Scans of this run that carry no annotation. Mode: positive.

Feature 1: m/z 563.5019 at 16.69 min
237.153 <0.107>, 265.201 <0.072>, 313.196 <0.120>, 359.175 <0.118>, 423.289 <1.000>, 439.285 <0.302>, 489.494 <0.062>, 495.311 <0.566>, 507.320 <0.356>, 527.568 <0.064>, 544.502 <0.125>, 545.440 <0.568>, 546.367 <0.062>, 563.510 <0.834>

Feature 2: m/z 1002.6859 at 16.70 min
278.025 <0.134>, 424.248 <0.075>, 856.686 <0.178>, 864.908 <0.046>, 926.499 <0.112>, 934.750 <0.068>, 944.730 <0.114>, 957.858 <0.052>, 966.824 <0.207>, 967.753 <0.124>, 970.860 <0.133>, 984.036 <0.421>, 984.831 <1.000>, 985.763 <0.196>

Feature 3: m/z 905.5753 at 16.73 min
567.259 <0.496>, 595.254 <0.030>, 626.272 <0.469>, 627.280 <1.000>, 905.575 <0.423>

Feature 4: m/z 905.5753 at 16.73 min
567.330 <0.254>, 626.504 <0.141>, 627.338 <1.000>, 628.338 <0.067>, 887.717 <0.070>

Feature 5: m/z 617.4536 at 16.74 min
177.019 <0.043>, 291.094 <0.044>, 409.288 <0.114>, 425.307 <0.089>, 481.346 <0.118>, 493.336 <0.143>, 531.512 <0.036>, 533.400 <0.045>, 547.437 <0.034>, 549.385 <1.000>, 581.514 <0.031>, 598.892 <0.033>, 599.537 <0.386>

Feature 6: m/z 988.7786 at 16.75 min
111.044 <0.005>, 143.070 <0.023>, 177.054 <0.005>, 988.778 <1.000>

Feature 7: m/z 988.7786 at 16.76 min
969.937 <0.363>, 970.906 <1.000>

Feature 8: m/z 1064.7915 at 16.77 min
558.397 <0.054>, 591.511 <0.031>, 609.428 <0.397>, 623.433 <0.156>, 627.420 <1.000>, 641.544 <0.370>, 915.872 <0.034>, 933.815 <0.077>, 1046.801 <0.416>

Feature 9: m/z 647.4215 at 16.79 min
479.234 <0.062>, 535.297 <0.564>, 591.360 <1.000>, 647.422 <0.811>

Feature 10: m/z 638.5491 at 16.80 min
132.001 <1.000>, 582.449 <0.045>, 602.554 <0.033>, 606.620 <0.043>, 619.608 <0.136>, 620.571 <0.553>, 621.478 <0.073>

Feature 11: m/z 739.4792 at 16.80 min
380.302 <0.068>, 381.311 <0.098>, 411.394 <0.056>, 583.542 <0.218>, 584.520 <0.136>, 647.531 <0.151>, 663.578 <0.046>, 680.740 <0.066>, 681.718 <0.521>, 702.736 <0.070>, 703.622 <0.138>, 720.654 <0.537>, 721.620 <1.000>, 722.628 <0.072>

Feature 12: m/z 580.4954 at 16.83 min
95.085 <0.044>, 109.101 <0.038>, 120.995 <0.213>, 139.006 <1.000>, 157.016 <0.642>, 281.247 <0.185>, 310.311 <0.034>, 324.289 <0.085>, 562.504 <0.081>, 562.573 <0.099>

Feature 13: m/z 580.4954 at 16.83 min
353.245 <0.113>, 367.188 <0.038>, 561.642 <0.059>, 562.767 <0.293>, 563.493 <1.000>

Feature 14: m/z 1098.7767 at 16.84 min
592.389 <0.049>, 625.308 <0.066>, 629.408 <0.051>, 643.431 <0.437>, 647.416 <0.136>, 657.456 <0.099>, 661.449 <1.000>, 675.478 <0.201>, 810.802 <0.039>, 933.834 <0.033>, 1062.947 <0.031>, 1080.918 <0.372>

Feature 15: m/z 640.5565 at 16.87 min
132.041 <0.513>, 133.036 <0.218>, 134.057 <0.065>, 324.344 <0.069>, 325.334 <0.032>, 493.328 <0.061>, 580.598 <0.032>, 582.673 <0.032>, 584.462 <0.039>, 604.668 <0.073>, 612.565 <0.087>, 621.737 <0.088>, 622.652 <1.000>, 623.603 <0.053>

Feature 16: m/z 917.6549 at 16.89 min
132.101 <0.230>, 545.218 <0.060>, 563.228 <0.031>, 566.213 <0.043>, 579.222 <0.216>, 580.230 <0.035>, 605.239 <0.058>, 621.231 <0.063>, 639.243 <1.000>, 899.528 <0.060>, 917.665 <0.037>

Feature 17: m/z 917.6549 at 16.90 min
639.317 <1.000>, 640.330 <0.053>, 859.814 <0.037>, 881.714 <0.051>, 899.631 <0.703>, 900.646 <0.066>

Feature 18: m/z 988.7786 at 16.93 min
970.922 <1.000>

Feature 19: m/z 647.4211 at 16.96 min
479.234 <0.079>, 535.296 <0.599>, 591.359 <1.000>, 647.421 <0.826>

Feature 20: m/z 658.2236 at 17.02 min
163.060 <0.078>, 237.079 <1.000>, 238.079 <0.297>, 239.075 <0.409>, 311.097 <0.055>, 313.095 <0.040>

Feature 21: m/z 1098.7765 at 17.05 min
592.354 <0.047>, 615.398 <0.117>, 625.410 <0.051>, 633.328 <0.127>, 643.391 <0.485>, 661.380 <1.000>, 933.833 <0.035>, 1080.846 <0.231>

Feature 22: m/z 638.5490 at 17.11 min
132.019 <1.000>, 146.015 <0.035>, 382.277 <0.054>, 582.368 <0.042>, 602.637 <0.090>, 603.645 <0.064>, 606.507 <0.102>, 619.635 <0.121>, 620.599 <0.869>, 621.476 <0.113>

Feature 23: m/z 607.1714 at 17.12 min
133.052 <0.082>, 162.981 <0.763>, 236.979 <1.000>, 281.025 <0.049>, 311.050 <0.824>, 385.086 <0.833>, 429.052 <0.070>, 545.505 <0.052>, 551.445 <0.131>, 570.598 <0.069>, 571.553 <0.081>, 588.541 <0.642>, 589.521 <0.830>, 590.563 <0.053>

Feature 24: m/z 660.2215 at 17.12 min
163.060 <0.093>, 165.057 <0.045>, 237.079 <0.927>, 238.079 <0.503>, 239.075 <1.000>, 240.076 <0.184>, 241.071 <0.125>, 313.095 <0.062>, 388.287 <0.032>, 642.508 <0.041>

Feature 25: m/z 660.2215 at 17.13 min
236.988 <0.047>, 239.064 <0.062>, 609.349 <0.032>, 610.427 <0.125>, 611.169 <1.000>, 641.623 <0.032>, 642.603 <0.165>, 643.582 <0.037>

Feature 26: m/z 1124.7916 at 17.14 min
149.839 <0.073>, 246.040 <0.063>, 526.317 <0.064>, 568.693 <0.058>, 618.518 <0.127>, 625.362 <0.076>, 639.866 <0.061>, 643.383 <0.155>, 658.915 <0.068>, 802.189 <0.064>, 904.911 <0.062>, 952.924 <0.059>, 1117.262 <0.063>, 1124.801 <1.000>

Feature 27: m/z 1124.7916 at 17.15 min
592.435 <0.048>, 625.452 <0.053>, 643.380 <0.453>, 657.480 <0.033>, 661.364 <1.000>, 675.391 <0.081>, 959.809 <0.042>, 1106.870 <0.217>

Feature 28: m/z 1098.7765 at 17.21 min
592.481 <0.037>, 615.412 <0.036>, 625.398 <0.049>, 629.458 <0.062>, 633.388 <0.054>, 643.358 <0.428>, 647.485 <0.110>, 661.415 <1.000>, 933.770 <0.035>, 1080.773 <0.311>

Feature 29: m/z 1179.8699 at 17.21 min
805.773 <0.085>, 859.882 <0.076>, 894.878 <0.078>, 901.841 <0.088>, 963.054 <0.077>, 1034.905 <0.151>, 1071.715 <0.066>, 1111.957 <0.110>, 1123.707 <0.061>, 1143.890 <0.076>, 1148.287 <0.086>, 1150.861 <0.110>, 1161.967 <1.000>, 1162.888 <0.089>

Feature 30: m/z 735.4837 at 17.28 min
245.237 <0.048>, 411.380 <0.056>, 563.629 <0.048>, 622.489 <0.321>, 633.608 <0.229>, 635.588 <0.120>, 636.638 <0.112>, 648.679 <0.080>, 677.584 <0.088>, 693.753 <0.091>, 699.705 <0.162>, 716.795 <0.542>, 717.665 <1.000>, 718.571 <0.081>

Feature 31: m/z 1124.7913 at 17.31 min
578.442 <0.033>, 592.431 <0.056>, 625.461 <0.068>, 629.411 <0.339>, 643.479 <0.420>, 647.441 <0.681>, 661.464 <1.000>, 679.389 <0.030>, 959.844 <0.047>, 1089.013 <0.041>, 1106.888 <0.369>

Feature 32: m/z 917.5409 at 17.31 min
551.308 <0.073>, 621.320 <0.039>, 639.291 <1.000>, 889.653 <0.161>, 899.597 <0.957>

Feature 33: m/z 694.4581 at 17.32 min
553.534 <0.091>, 658.726 <0.092>, 675.839 <0.154>, 676.863 <1.000>, 677.565 <0.763>

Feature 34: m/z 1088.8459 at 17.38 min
1052.871 <0.571>, 1070.848 <1.000>, 1088.839 <0.176>

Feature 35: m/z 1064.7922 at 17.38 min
558.263 <0.044>, 591.364 <0.048>, 609.420 <0.429>, 627.406 <1.000>, 933.849 <0.047>, 1046.810 <0.336>

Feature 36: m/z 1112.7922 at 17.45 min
625.369 <0.038>, 629.395 <0.075>, 643.439 <0.227>, 647.492 <0.056>, 657.604 <0.038>, 661.450 <1.000>, 675.495 <0.072>, 766.829 <0.062>, 898.748 <0.046>, 947.791 <0.038>, 1094.896 <0.332>

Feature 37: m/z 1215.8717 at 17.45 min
850.639 <0.061>, 937.709 <0.085>, 953.566 <0.053>, 997.821 <0.245>, 998.878 <0.201>, 1123.808 <0.082>, 1157.967 <0.056>, 1161.777 <0.092>, 1171.936 <0.088>, 1180.035 <0.115>, 1180.787 <0.063>, 1183.780 <0.128>, 1184.731 <0.058>, 1197.907 <1.000>

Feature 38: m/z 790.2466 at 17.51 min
115.969 <0.057>, 132.101 <0.408>, 154.038 <0.063>, 176.020 <0.069>, 184.073 <1.000>, 190.221 <0.054>, 307.320 <0.074>, 420.427 <0.061>, 457.070 <0.060>, 518.610 <0.070>, 660.562 <0.065>, 675.600 <0.065>

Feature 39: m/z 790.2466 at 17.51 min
281.056 <0.193>, 355.067 <0.124>, 371.020 <0.177>, 429.138 <0.306>, 445.196 <0.200>, 503.118 <0.732>, 519.118 <0.161>, 633.499 <0.081>, 741.043 <0.615>, 754.780 <0.198>, 755.475 <0.319>, 771.798 <0.309>, 772.654 <1.000>, 773.592 <0.078>

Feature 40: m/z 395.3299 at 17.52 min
159.042 <0.129>, 173.044 <0.199>, 227.168 <0.124>, 241.120 <0.208>, 247.127 <0.124>, 255.137 <0.193>, 269.150 <0.679>, 271.266 <0.140>, 297.184 <0.154>, 311.187 <0.344>, 325.287 <0.177>, 337.250 <0.176>, 339.327 <0.110>, 377.295 <1.000>

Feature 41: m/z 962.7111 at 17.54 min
381.161 <0.042>, 529.562 <0.036>, 547.532 <0.100>, 565.525 <1.000>, 755.475 <0.111>, 849.803 <0.031>, 944.865 <0.051>, 945.785 <0.052>

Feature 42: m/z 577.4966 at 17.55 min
141.097 <0.035>, 157.007 <0.088>, 211.255 <0.137>, 247.195 <0.057>, 251.226 <0.073>, 265.204 <0.200>, 313.176 <0.044>, 321.346 <0.038>, 327.288 <0.111>, 367.203 <1.000>, 541.604 <0.059>, 558.583 <0.307>, 559.521 <0.558>, 560.531 <0.045>

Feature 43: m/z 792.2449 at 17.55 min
184.067 <0.119>, 429.256 <0.057>, 431.010 <0.078>, 503.106 <0.069>, 504.222 <0.098>, 505.179 <0.230>, 693.648 <0.059>, 742.911 <0.394>, 747.688 <0.062>, 756.667 <0.152>, 757.408 <0.143>, 773.818 <0.378>, 774.670 <1.000>, 775.558 <0.067>

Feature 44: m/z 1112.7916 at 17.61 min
625.510 <0.048>, 643.365 <0.406>, 647.437 <0.033>, 657.440 <0.033>, 661.382 <1.000>, 675.483 <0.072>, 679.349 <0.032>, 947.665 <0.036>, 1094.805 <0.270>

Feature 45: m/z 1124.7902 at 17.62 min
592.373 <0.034>, 625.548 <0.050>, 643.439 <0.438>, 661.436 <1.000>, 959.785 <0.031>, 1106.855 <0.223>

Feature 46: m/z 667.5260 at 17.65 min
211.130 <0.156>, 267.308 <0.109>, 269.254 <0.604>, 285.163 <0.240>, 303.253 <0.207>, 379.340 <0.254>, 397.313 <0.121>, 439.307 <0.112>, 457.266 <0.143>, 495.437 <0.407>, 513.477 <0.909>, 593.464 <0.577>, 648.748 <0.294>, 649.612 <1.000>

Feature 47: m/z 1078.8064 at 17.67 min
609.488 <0.237>, 627.441 <1.000>, 929.674 <0.030>, 947.917 <0.062>, 1042.958 <0.031>, 1046.817 <0.033>, 1060.881 <0.412>, 1061.890 <0.069>

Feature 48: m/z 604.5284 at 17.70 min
265.179 <0.112>, 473.560 <0.033>, 491.415 <0.051>, 532.484 <0.121>, 550.528 <0.176>, 568.500 <0.208>, 585.587 <0.172>, 586.540 <1.000>, 587.545 <0.071>

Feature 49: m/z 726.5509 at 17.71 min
471.512 <0.043>, 489.492 <0.040>, 546.506 <0.109>, 567.530 <0.047>, 584.647 <0.037>, 585.587 <0.459>, 683.381 <0.097>, 690.733 <0.109>, 707.659 <0.216>, 708.671 <1.000>, 709.637 <0.053>

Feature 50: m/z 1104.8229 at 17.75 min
496.214 <0.030>, 609.408 <0.232>, 627.415 <1.000>, 640.935 <0.034>, 641.671 <0.039>, 823.387 <0.031>, 973.827 <0.047>, 1046.778 <0.333>, 1060.787 <0.054>, 1068.939 <0.084>, 1086.820 <0.578>, 1088.026 <0.036>

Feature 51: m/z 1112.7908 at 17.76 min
97.065 <0.062>, 276.838 <0.059>, 346.811 <0.062>, 374.784 <0.055>, 424.418 <0.066>, 429.257 <0.061>, 464.458 <0.063>, 468.754 <0.058>, 521.433 <0.085>, 606.520 <0.134>, 643.372 <0.115>, 734.773 <0.061>, 747.656 <0.057>, 1112.783 <1.000>

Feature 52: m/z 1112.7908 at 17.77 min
592.462 <0.047>, 625.370 <0.034>, 629.473 <0.061>, 643.411 <0.446>, 647.496 <0.136>, 657.453 <0.085>, 661.412 <1.000>, 675.452 <0.201>, 947.712 <0.056>, 1094.851 <0.251>

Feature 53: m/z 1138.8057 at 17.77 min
187.144 <0.061>, 265.164 <0.048>, 314.203 <0.067>, 450.428 <0.092>, 478.426 <0.068>, 493.347 <0.052>, 547.446 <0.121>, 625.371 <0.099>, 632.535 <0.143>, 643.386 <0.066>, 827.187 <0.053>, 853.730 <0.052>, 871.470 <0.050>, 1138.805 <1.000>

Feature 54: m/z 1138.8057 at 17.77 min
592.415 <0.043>, 625.413 <0.065>, 643.392 <0.475>, 657.418 <0.096>, 661.391 <1.000>, 675.418 <0.230>, 973.839 <0.039>, 1080.946 <0.031>, 1120.852 <0.312>

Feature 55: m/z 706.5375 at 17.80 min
184.034 <1.000>, 565.534 <0.159>, 670.658 <0.032>, 687.686 <0.080>, 688.673 <0.315>, 689.542 <0.609>

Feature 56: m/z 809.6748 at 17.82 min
95.084 <0.043>, 111.871 <0.040>, 184.073 <1.000>, 185.077 <0.300>, 186.077 <0.201>, 218.956 <0.041>, 349.839 <0.042>, 379.411 <0.040>, 525.324 <0.060>, 547.474 <0.046>, 658.945 <0.045>, 676.626 <0.045>, 679.196 <0.047>, 691.252 <0.043>

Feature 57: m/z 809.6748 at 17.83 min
184.040 <0.031>, 197.071 <0.032>, 239.179 <0.038>, 403.386 <0.044>, 550.579 <0.037>, 614.513 <0.033>, 696.612 <1.000>, 707.741 <0.044>, 728.644 <0.203>, 773.769 <0.067>, 777.680 <0.049>, 791.704 <0.710>, 792.640 <0.103>, 809.684 <0.633>

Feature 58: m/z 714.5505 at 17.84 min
534.513 <0.132>, 552.503 <0.044>, 573.574 <0.282>, 678.712 <0.045>, 695.950 <0.258>, 696.669 <1.000>, 697.652 <0.051>

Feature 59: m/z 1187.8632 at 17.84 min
340.413 <0.076>, 621.318 <0.085>, 639.316 <0.099>, 811.726 <0.081>, 812.474 <0.112>, 849.656 <0.076>, 1049.438 <0.078>, 1087.968 <0.164>, 1093.848 <0.121>, 1125.276 <0.091>, 1151.997 <0.191>, 1155.746 <0.212>, 1169.876 <1.000>, 1170.981 <0.196>

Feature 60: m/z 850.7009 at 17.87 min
688.607 <0.053>, 696.663 <0.057>, 704.718 <0.030>, 790.592 <0.041>, 792.788 <0.082>, 805.820 <0.032>, 806.654 <0.043>, 814.635 <0.143>, 815.642 <0.067>, 818.653 <0.060>, 822.853 <0.044>, 832.685 <1.000>, 833.724 <0.108>

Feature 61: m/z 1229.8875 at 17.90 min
443.686 <0.102>, 550.490 <0.093>, 729.543 <0.234>, 753.766 <0.094>, 760.816 <0.155>, 899.845 <0.126>, 932.180 <0.096>, 935.061 <0.137>, 939.702 <0.102>, 1084.829 <0.146>, 1101.885 <0.093>, 1197.680 <0.131>, 1212.029 <1.000>, 1212.864 <0.137>

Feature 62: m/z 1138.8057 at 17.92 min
137.058 <0.070>, 280.120 <0.062>, 313.183 <0.061>, 437.973 <0.070>, 491.104 <0.069>, 547.441 <0.112>, 632.533 <0.114>, 643.385 <0.119>, 666.586 <0.077>, 703.277 <0.061>, 747.727 <0.067>, 780.244 <0.071>, 1053.395 <0.079>, 1138.803 <1.000>

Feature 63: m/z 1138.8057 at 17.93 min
592.351 <0.074>, 625.352 <0.082>, 643.410 <0.481>, 661.382 <1.000>, 675.530 <0.031>, 973.810 <0.032>, 1080.840 <0.068>, 1120.830 <0.266>

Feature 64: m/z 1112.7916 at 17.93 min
592.357 <0.043>, 625.429 <0.047>, 629.480 <0.110>, 643.410 <0.474>, 647.367 <0.219>, 661.409 <1.000>, 675.501 <0.033>, 947.864 <0.032>, 1094.830 <0.329>

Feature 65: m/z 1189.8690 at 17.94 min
713.814 <0.055>, 759.317 <0.050>, 898.745 <0.061>, 984.071 <0.054>, 1009.693 <0.078>, 1118.660 <0.053>, 1125.941 <0.138>, 1131.617 <0.086>, 1145.796 <0.052>, 1154.025 <0.074>, 1155.001 <0.053>, 1157.939 <0.051>, 1171.984 <1.000>, 1172.880 <0.094>

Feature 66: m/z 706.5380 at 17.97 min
184.019 <1.000>, 687.698 <0.036>, 688.747 <0.170>, 689.562 <0.508>

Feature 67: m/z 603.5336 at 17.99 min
135.118 <0.055>, 149.039 <0.052>, 163.083 <0.044>, 247.182 <0.147>, 265.217 <1.000>, 321.244 <0.401>, 323.370 <0.041>, 375.248 <0.967>, 393.342 <0.095>, 529.545 <0.194>, 584.918 <0.067>, 585.551 <0.275>, 586.439 <0.067>, 603.538 <0.784>

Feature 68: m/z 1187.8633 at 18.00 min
661.416 <0.159>, 662.605 <0.260>, 663.556 <0.250>, 664.427 <0.323>, 987.206 <0.096>, 1111.947 <0.099>, 1124.841 <0.110>, 1127.785 <0.092>, 1129.944 <0.898>, 1151.999 <0.137>, 1155.974 <0.104>, 1161.010 <0.101>, 1169.854 <1.000>, 1170.548 <0.138>

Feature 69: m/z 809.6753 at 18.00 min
184.073 <1.000>, 185.077 <0.292>, 186.077 <0.203>

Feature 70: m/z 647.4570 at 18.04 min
339.252 <0.166>, 395.285 <0.071>, 401.203 <0.041>, 535.344 <0.144>, 563.459 <0.053>, 591.399 <1.000>, 619.469 <0.166>, 629.565 <0.057>

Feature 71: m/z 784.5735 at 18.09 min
183.992 <1.000>, 184.974 <0.270>, 185.995 <0.092>, 594.662 <0.034>, 766.656 <0.088>

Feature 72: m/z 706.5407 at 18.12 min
184.027 <0.793>, 429.359 <0.065>, 551.559 <0.031>, 687.689 <0.050>, 688.824 <0.265>, 689.555 <1.000>

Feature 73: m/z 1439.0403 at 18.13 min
1263.052 <1.000>, 1264.032 <0.867>

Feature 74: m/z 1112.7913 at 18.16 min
592.460 <0.044>, 625.387 <0.065>, 643.409 <0.466>, 661.423 <1.000>, 947.837 <0.035>, 1094.831 <0.198>

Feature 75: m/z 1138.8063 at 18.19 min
592.358 <0.046>, 625.423 <0.080>, 643.421 <0.471>, 657.478 <0.033>, 661.432 <1.000>, 675.427 <0.066>, 955.844 <0.034>, 973.848 <0.031>, 1120.872 <0.215>

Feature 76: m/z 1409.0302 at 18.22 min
1233.117 <1.000>, 1234.122 <0.815>

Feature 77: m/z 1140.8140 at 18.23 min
593.494 <0.065>, 625.374 <0.046>, 626.521 <0.063>, 643.420 <0.254>, 644.410 <0.524>, 645.414 <0.315>, 661.423 <0.490>, 662.424 <1.000>, 663.421 <0.616>, 676.493 <0.041>, 677.495 <0.051>, 957.902 <0.042>, 975.893 <0.078>, 1122.805 <0.432>

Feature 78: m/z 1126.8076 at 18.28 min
592.496 <0.056>, 625.465 <0.072>, 643.436 <0.508>, 657.473 <0.079>, 661.395 <1.000>, 675.457 <0.221>, 961.822 <0.042>, 1108.898 <0.328>

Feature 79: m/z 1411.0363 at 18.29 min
1233.454 <0.179>, 1234.186 <1.000>, 1235.152 <0.579>, 1236.117 <0.149>

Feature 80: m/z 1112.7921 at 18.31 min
592.381 <0.047>, 625.450 <0.042>, 643.434 <0.446>, 661.429 <1.000>, 1094.931 <0.199>

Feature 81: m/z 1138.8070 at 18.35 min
592.406 <0.042>, 625.511 <0.083>, 629.504 <0.039>, 643.379 <0.494>, 647.415 <0.069>, 657.435 <0.035>, 661.416 <1.000>, 675.477 <0.046>, 973.665 <0.049>, 1120.834 <0.243>

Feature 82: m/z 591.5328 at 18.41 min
95.085 <0.449>, 97.101 <0.261>, 109.101 <0.362>, 111.116 <0.140>, 121.101 <0.151>, 123.117 <0.200>, 135.117 <0.178>, 137.132 <0.107>, 149.132 <0.086>, 151.148 <0.067>, 183.137 <0.064>, 247.241 <0.066>, 265.252 <0.168>, 591.529 <1.000>

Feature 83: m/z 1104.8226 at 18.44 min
558.448 <0.056>, 591.468 <0.055>, 609.430 <0.401>, 627.460 <1.000>, 973.849 <0.045>, 1086.896 <0.207>

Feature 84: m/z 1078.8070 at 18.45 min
558.394 <0.047>, 591.419 <0.043>, 609.414 <0.431>, 627.417 <1.000>, 929.835 <0.041>, 947.824 <0.073>, 1060.853 <0.289>

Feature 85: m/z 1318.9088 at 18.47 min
403.412 <0.155>, 439.174 <0.235>, 536.567 <0.164>, 729.444 <0.185>, 790.678 <0.154>, 813.768 <0.181>, 887.934 <0.156>, 932.516 <0.206>, 1052.278 <0.190>, 1189.611 <0.196>, 1266.064 <0.204>, 1283.118 <0.283>, 1301.041 <1.000>, 1301.792 <0.199>

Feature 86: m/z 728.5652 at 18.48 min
184.073 <1.000>, 302.283 <0.036>, 303.286 <0.042>, 363.308 <0.040>, 551.500 <0.075>, 569.511 <0.119>, 587.521 <0.143>, 709.656 <0.031>, 710.661 <0.031>

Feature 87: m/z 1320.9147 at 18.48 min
726.751 <0.079>, 892.515 <0.117>, 938.769 <0.093>, 940.660 <0.085>, 1028.796 <0.090>, 1035.918 <0.092>, 1038.982 <0.093>, 1041.689 <0.109>, 1096.981 <0.096>, 1262.665 <0.164>, 1277.046 <0.145>, 1284.977 <0.175>, 1289.049 <0.137>, 1302.836 <1.000>

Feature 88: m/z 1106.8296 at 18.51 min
559.477 <0.050>, 592.439 <0.063>, 593.379 <0.043>, 609.442 <0.247>, 610.412 <0.393>, 611.404 <0.266>, 627.442 <0.539>, 628.484 <1.000>, 629.529 <0.526>, 957.771 <0.070>, 975.242 <0.048>, 1088.375 <0.052>, 1089.019 <0.472>, 1106.820 <0.358>

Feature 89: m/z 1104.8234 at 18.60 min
558.430 <0.041>, 591.462 <0.058>, 609.433 <0.469>, 627.467 <1.000>, 955.836 <0.035>, 973.803 <0.050>, 1086.958 <0.233>

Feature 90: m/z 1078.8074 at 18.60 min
201.123 <0.345>, 296.196 <0.323>, 314.207 <0.232>, 397.244 <0.257>, 424.415 <0.301>, 452.408 <0.287>, 478.300 <0.275>, 496.315 <0.268>, 521.430 <0.742>, 591.386 <0.465>, 606.519 <0.447>, 609.396 <1.000>, 627.402 <0.220>, 634.514 <0.329>

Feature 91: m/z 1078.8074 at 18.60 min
558.362 <0.043>, 591.491 <0.036>, 609.451 <0.455>, 627.476 <1.000>, 929.738 <0.036>, 947.730 <0.056>, 1060.909 <0.347>

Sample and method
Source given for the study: soil microbial community
Instrument: LTQ Orbitrap Velos Pro
Material: arid grassland soil
Time: 180 min after wet-up
Treatment: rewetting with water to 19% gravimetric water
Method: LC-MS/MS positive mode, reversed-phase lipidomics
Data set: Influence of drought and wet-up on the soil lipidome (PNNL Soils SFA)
